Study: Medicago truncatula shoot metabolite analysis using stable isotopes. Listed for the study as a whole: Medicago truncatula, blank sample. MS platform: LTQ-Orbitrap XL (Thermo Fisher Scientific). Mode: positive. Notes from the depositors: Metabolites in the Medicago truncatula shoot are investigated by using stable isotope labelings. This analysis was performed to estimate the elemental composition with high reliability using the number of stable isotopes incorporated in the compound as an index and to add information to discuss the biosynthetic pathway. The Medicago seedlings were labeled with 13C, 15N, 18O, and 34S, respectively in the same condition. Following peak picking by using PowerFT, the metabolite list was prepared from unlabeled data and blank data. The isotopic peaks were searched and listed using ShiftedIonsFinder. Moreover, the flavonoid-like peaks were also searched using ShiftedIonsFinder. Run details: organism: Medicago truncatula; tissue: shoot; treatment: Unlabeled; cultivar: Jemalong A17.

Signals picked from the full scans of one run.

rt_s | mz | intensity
1651 | 825.428 | 3.4e5
1651 | 457.332 | 3.4e5
1651 | 137.621 | 3.1e5
1651 | 137.732 | 1.9e5
1651 | 1259.504 | 1.3e5
1651 | 811.412 | 1.0e5
1651 | 650.768 | 9.8e4
1653 | 436.218 | 2.1e5
1653 | 481.229 | 1.7e5
1653 | 604.282 | 1.6e5
1655 | 571.312 | 3.5e5
1655 | 526.287 | 3.3e5
1655 | 1092.561 | 2.7e5
1655 | 606.349 | 2.3e5
1655 | 503.211 | 1.6e5
1655 | 463.218 | 1.5e5
1655 | 1122.572 | 1.4e5
1655 | 663.267 | 1.2e5
1655 | 1016.471 | 1.1e5
1655 | 186.957 | 1.0e5
1658 | 799.173 | 5.0e5
1658 | 1075.534 | 3.3e5
1658 | 561.125 | 3.3e5
1658 | 290.197 | 3.0e5
1658 | 1252.634 | 2.9e5
1658 | 428.213 | 2.8e5
1658 | 1207.576 | 2.1e5
1658 | 623.265 | 1.8e5
1658 | 1229.558 | 1.7e5
1658 | 943.491 | 1.0e5
1660 | 679.298 | 3.5e5
1660 | 456.245 | 2.7e5
1660 | 560.308 | 1.1e5
1660 | 973.502 | 1.1e5
1662 | 540.266 | 2.9e5
1662 | 607.334 | 2.7e5
1662 | 516.302 | 1.9e5
1662 | 624.360 | 1.7e5
1662 | 484.276 | 1.4e5
1665 | 652.392 | 2.5e5
1665 | 769.163 | 1.8e5
1665 | 790.387 | 1.8e5
1665 | 568.298 | 1.5e5
1665 | 883.359 | 1.4e5
1667 | 505.227 | 6.2e5
1667 | 167.013 | 3.9e5
1667 | 102.128 | 3.0e5
1667 | 521.192 | 1.2e5
1669 | 125.986 | 2.7e5
1669 | 988.550 | 2.0e5
1669 | 974.498 | 1.6e5
1669 | 378.203 | 1.1e5
1669 | 960.519 | 9.9e4
1672 | 1002.529 | 3.5e5
1672 | 829.460 | 1.0e5
1674 | 750.377 | 6.1e5
1674 | 1148.587 | 4.1e5
1674 | 126.064 | 2.9e5
1674 | 755.332 | 2.5e5
1674 | 1120.556 | 1.2e5
1676 | 640.261 | 3.6e5
1676 | 547.146 | 1.7e5
1676 | 612.230 | 1.6e5
1676 | 1280.630 | 1.5e5
1676 | 652.298 | 1.4e5
1676 | 592.204 | 1.2e5
1678 | 126.064 | 6.1e5
1678 | 126.175 | 3.7e5
1678 | 825.428 | 2.4e5
1678 | 122.949 | 1.9e5
1678 | 1162.603 | 1.6e5
1678 | 126.287 | 1.2e5
1678 | 1127.463 | 1.2e5
1678 | 123.061 | 1.0e5
1680 | 1089.513 | 6.0e5
1680 | 957.471 | 4.2e5
1680 | 679.370 | 2.6e5
1680 | 724.428 | 2.2e5
1680 | 280.228 | 2.2e5
1680 | 584.747 | 1.3e5
1680 | 564.234 | 1.2e5
1682 | 858.450 | 3.9e5
1682 | 517.135 | 1.6e5
1682 | 858.523 | 1.4e5
1682 | 694.272 | 9.7e4
1682 | 562.193 | 9.7e4
1684 | 863.405 | 1.6e5
1684 | 799.173 | 1.3e5
1686 | 1097.516 | 2.5e5
1686 | 943.492 | 1.1e5
1686 | 619.278 | 1.1e5
1686 | 557.244 | 1.0e5
1689 | 1075.534 | 2.7e5
1689 | 456.318 | 1.9e5
1689 | 1134.608 | 1.8e5
1689 | 538.193 | 1.7e5
1689 | 566.224 | 1.7e5
1689 | 296.244 | 1.1e5
1689 | 507.176 | 9.7e4
1691 | 1089.550 | 3.8e5
